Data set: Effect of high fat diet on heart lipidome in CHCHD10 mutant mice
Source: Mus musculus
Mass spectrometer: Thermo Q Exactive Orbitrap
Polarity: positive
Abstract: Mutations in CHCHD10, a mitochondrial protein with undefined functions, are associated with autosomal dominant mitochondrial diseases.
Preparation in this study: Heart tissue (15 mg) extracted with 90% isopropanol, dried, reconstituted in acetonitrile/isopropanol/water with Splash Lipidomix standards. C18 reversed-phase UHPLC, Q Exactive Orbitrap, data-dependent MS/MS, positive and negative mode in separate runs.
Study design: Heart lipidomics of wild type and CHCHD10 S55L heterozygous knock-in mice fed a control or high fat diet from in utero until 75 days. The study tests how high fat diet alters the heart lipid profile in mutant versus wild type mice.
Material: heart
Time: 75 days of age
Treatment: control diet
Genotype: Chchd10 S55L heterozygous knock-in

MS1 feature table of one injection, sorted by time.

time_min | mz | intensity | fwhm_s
24.94 | 751.5633 | 2.4e5 | 152
24.94 | 684.2033 | 2.0e5 | 148
24.96 | 917.7911 | 5.7e5 | 16
24.96 | 848.8056 | 2.8e5 | 12
24.98 | 383.3667 | 8.9e5 | 10
24.98 | 704.6328 | 8.4e5 | 10
24.98 | 795.6277 | 3.3e5 | 11
24.98 | 698.2550 | 2.0e5 | 164
25.00 | 938.8506 | 3.1e6 | 18
25.00 | 982.8764 | 2.3e6 | 19
25.00 | 1008.8911 | 8.0e5 | 17
25.00 | 1034.9076 | 3.0e5 | 24
25.00 | 386.3775 | 2.2e5 | 8
25.00 | 921.8237 | 2.0e5 | 10
25.02 | 671.5730 | 2.3e6 | 8
25.02 | 944.8611 | 1.5e6 | 15
25.02 | 1018.9399 | 2.7e5 | 6
25.02 | 1017.9388 | 2.3e5 | 6
25.02 | 996.9318 | 2.0e5 | 11
25.04 | 918.8464 | 2.9e6 | 12
25.04 | 971.8805 | 3.8e5 | 15
25.04 | 943.8063 | 3.3e5 | 26
25.04 | 675.6071 | 3.2e5 | 7
25.04 | 697.5883 | 2.9e5 | 9
25.04 | 687.5459 | 2.8e5 | 8
25.07 | 892.8311 | 2.1e6 | 13
25.07 | 693.6367 | 7.7e5 | 9
25.09 | 867.8197 | 7.8e5 | 15
25.09 | 662.7165 | 2.8e5 | 10
25.09 | 614.4834 | 2.1e5 | 157
25.11 | 397.3825 | 3.5e5 | 9
25.11 | 695.0107 | 3.0e5 | 147
25.11 | 744.5533 | 2.5e5 | 37
25.11 | 1090.9153 | 2.2e5 | 9
25.13 | 589.5550 | 3.1e6 | 9
25.13 | 946.9155 | 1.0e6 | 10
25.13 | 893.7917 | 9.2e5 | 10
25.13 | 718.6491 | 7.3e5 | 9
25.13 | 618.5131 | 3.0e5 | 152
25.13 | 972.9338 | 2.9e5 | 10
